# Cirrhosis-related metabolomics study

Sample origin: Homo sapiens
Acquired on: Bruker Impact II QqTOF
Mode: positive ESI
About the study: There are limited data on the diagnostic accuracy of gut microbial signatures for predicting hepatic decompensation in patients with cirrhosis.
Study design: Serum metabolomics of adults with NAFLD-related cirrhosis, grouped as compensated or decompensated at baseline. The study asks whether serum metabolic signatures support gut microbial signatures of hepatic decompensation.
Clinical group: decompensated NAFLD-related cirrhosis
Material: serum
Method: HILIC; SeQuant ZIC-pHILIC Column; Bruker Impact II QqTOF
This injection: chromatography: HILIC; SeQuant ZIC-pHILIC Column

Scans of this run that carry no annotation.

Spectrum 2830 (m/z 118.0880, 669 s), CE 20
118.087:100

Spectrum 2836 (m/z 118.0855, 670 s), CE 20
118.087:100

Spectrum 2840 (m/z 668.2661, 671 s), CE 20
163.060:100

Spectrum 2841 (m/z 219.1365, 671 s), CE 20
84.081:28
98.976:100
116.986:17

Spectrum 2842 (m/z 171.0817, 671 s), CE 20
68.049:4
81.045:6
83.061:14
95.061:3
96.069:17
97.076:11
109.076:12
124.088:100
125.071:5
125.091:8

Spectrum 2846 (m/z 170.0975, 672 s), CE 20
81.045:6
83.060:13
95.060:3
96.068:21
97.076:12
109.076:16
124.087:100
125.072:6
125.091:8

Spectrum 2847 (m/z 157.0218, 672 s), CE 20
98.976:100
110.072:38
116.987:53

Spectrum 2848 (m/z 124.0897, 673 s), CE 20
124.087:100

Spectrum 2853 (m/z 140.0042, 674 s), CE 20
98.976:100

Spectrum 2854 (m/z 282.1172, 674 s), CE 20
262.127:100

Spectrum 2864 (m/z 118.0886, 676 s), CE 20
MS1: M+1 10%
118.087:100

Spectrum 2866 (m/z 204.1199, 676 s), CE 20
85.028:100

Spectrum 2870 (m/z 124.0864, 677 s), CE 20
124.088:100

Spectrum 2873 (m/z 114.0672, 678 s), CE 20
114.067:100

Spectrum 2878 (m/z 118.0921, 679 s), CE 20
118.087:100

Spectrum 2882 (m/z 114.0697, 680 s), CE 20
70.065:100
114.067:100

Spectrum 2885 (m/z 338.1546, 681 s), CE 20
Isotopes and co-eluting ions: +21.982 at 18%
285.109:100

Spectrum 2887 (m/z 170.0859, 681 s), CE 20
68.050:5
81.045:7
83.060:19
95.061:3
96.068:21
97.076:7
109.076:19
124.088:100
125.072:5
125.091:7

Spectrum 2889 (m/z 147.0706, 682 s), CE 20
84.044:100
130.050:58

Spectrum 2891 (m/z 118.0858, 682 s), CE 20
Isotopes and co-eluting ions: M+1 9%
118.087:100

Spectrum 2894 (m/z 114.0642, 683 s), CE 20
114.068:100

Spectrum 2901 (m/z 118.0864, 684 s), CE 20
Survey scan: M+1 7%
118.087:100

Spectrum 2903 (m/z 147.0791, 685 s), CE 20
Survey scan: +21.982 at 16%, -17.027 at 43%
84.044:100
130.052:23

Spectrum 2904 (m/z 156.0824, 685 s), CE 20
83.061:27
98.975:52
110.071:100
116.987:23

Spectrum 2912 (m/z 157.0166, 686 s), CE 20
83.060:27
98.975:42
110.072:100

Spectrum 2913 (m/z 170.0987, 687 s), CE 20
81.044:4
83.060:16
95.060:4
96.068:24
97.076:8
109.076:15
124.087:100
125.071:6
125.091:6

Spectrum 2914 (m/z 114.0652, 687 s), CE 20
114.067:100

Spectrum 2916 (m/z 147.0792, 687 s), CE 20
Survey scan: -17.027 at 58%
84.045:100

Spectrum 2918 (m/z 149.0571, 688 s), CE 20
84.044:100
130.050:35

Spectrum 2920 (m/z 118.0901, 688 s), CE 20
118.086:100

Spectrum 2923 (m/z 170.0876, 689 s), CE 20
68.049:4
81.044:3
83.060:18
95.060:5
96.068:24
97.076:10
109.076:17
124.087:100
125.071:4
125.089:8

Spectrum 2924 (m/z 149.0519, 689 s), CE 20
84.045:100

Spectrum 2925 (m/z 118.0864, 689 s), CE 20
118.087:100

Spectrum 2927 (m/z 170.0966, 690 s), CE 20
83.060:18
95.060:4
96.068:21
97.075:7
109.076:18
124.088:100
125.072:5
125.090:9
170.094:18

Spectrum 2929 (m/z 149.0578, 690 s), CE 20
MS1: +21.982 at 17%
84.044:100
104.035:28

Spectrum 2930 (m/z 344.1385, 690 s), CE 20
326.125:100

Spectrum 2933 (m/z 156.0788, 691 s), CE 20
83.060:27
93.045:14
98.975:31
110.072:100
156.078:13

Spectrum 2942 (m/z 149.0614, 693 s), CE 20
84.044:100
103.049:44

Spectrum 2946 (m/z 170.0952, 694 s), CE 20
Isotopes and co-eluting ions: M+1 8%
81.045:4
83.060:19
95.061:3
96.068:20
97.075:11
109.077:15
124.087:100
125.072:7
125.090:7
170.093:16

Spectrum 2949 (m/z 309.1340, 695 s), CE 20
97.028:50
130.050:67
208.061:28
225.086:20
273.109:100
291.118:28

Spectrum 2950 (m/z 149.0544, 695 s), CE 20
84.044:100

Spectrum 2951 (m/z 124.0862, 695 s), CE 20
124.087:100

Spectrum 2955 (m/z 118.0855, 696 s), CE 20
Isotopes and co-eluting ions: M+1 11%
118.087:100

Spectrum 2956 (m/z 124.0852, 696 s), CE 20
124.088:100

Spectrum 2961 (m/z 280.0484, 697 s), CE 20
98.975:100
150.079:80

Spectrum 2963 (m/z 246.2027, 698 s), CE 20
246.206:100

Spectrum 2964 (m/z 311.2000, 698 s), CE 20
97.029:77
130.050:82
225.088:46
273.107:100
291.118:58
309.130:38
311.201:36

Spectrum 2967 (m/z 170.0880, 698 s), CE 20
68.050:5
81.044:6
83.061:17
95.060:4
96.068:23
97.076:8
109.076:16
124.087:100
125.072:8
125.091:6

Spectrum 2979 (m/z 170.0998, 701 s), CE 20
68.049:3
81.044:4
83.060:23
95.060:7
96.068:28
97.076:10
109.076:23
124.087:100
125.071:6
125.090:9

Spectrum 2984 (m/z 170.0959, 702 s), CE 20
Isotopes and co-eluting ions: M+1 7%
68.049:4
81.045:4
83.060:21
95.060:6
96.068:21
97.076:9
109.076:21
124.087:100
125.071:6
125.091:8
170.093:20

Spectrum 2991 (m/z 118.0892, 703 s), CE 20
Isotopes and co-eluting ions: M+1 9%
118.086:100

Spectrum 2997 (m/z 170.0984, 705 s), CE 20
68.049:5
81.044:5
83.060:17
95.060:4
96.068:26
97.076:10
109.076:11
124.087:100
125.072:5
125.091:6
126.103:3

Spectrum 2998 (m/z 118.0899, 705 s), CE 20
118.087:100

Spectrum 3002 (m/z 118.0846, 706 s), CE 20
118.087:100

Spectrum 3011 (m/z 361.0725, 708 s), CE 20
130.051:100

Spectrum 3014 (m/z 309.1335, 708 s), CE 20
130.051:53
273.109:100

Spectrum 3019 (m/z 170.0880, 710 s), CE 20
68.049:4
81.045:5
83.061:18
95.060:6
96.069:24
97.075:13
109.076:17
124.087:100
125.072:7
125.091:6

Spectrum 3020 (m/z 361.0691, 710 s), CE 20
130.051:100

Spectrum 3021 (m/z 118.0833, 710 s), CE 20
118.087:100

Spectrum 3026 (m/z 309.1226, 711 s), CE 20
97.028:50
130.050:69
225.087:32
273.108:100
291.119:65

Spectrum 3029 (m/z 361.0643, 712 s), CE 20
130.050:100

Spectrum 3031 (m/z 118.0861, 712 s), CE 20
118.087:100

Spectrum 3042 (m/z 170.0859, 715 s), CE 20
81.045:4
83.060:20
95.061:9
96.068:33
97.075:12
109.077:19
124.087:100
125.071:7
125.091:7
126.103:3

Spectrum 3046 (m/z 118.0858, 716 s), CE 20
118.086:100

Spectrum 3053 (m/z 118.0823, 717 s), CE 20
118.087:100

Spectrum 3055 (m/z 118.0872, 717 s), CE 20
118.086:100

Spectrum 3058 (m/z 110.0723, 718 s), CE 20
82.053:100
110.072:99

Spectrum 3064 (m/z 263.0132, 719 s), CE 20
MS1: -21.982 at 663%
101.009:100

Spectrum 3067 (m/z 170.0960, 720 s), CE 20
68.049:4
81.045:7
83.060:12
95.060:7
96.068:37
97.076:15
109.076:24
124.087:100
125.072:6
125.090:6
126.103:4
170.093:21

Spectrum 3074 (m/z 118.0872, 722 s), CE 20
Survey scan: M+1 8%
118.087:100

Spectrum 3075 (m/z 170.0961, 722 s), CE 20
68.049:6
81.044:7
83.060:21
95.060:12
96.068:47
97.076:14
109.076:29
124.088:100
125.072:5
125.091:8
170.093:30

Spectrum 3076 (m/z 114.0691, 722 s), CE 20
114.066:100

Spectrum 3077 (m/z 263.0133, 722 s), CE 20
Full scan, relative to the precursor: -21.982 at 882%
101.009:100

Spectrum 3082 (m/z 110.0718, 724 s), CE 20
83.060:82
110.071:100

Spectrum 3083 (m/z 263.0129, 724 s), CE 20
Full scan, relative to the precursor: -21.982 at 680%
101.009:100

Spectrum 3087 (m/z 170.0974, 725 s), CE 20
68.050:7
81.045:6
83.060:22
95.060:16
96.068:60
97.075:11
109.076:30
124.088:100
125.071:5
125.090:6
126.103:12
170.094:29

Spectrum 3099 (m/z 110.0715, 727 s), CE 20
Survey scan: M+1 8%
82.052:100
110.071:76

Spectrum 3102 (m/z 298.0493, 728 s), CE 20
130.050:70
298.052:100

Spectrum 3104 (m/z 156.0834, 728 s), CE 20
68.049:3
81.045:3
82.052:9
83.060:26
93.045:11
95.060:11
98.975:6
110.072:100
111.074:7

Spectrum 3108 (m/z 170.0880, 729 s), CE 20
68.050:5
81.045:10
83.060:22
95.060:19
96.068:68
97.075:14
109.076:29
124.087:100
125.071:9
125.089:6
126.103:7

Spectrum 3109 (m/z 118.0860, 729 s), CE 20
118.087:100

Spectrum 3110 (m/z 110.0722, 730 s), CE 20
83.061:100

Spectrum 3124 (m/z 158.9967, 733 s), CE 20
98.976:100
111.075:80

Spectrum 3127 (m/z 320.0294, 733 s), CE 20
320.034:100

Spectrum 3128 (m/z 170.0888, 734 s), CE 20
81.045:10
83.060:19
95.060:17
96.068:65
97.076:21
109.077:30
124.088:100
125.071:8
125.090:7
126.104:10
170.093:34

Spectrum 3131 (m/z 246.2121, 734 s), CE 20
88.075:100

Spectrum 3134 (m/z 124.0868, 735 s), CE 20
96.068:100

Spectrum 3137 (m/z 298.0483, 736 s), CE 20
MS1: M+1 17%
122.027:41
130.051:59
131.046:35
177.033:100
298.052:61

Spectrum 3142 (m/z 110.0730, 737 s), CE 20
82.052:100

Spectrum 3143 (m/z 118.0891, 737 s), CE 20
118.087:100

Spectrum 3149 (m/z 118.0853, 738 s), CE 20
118.087:100
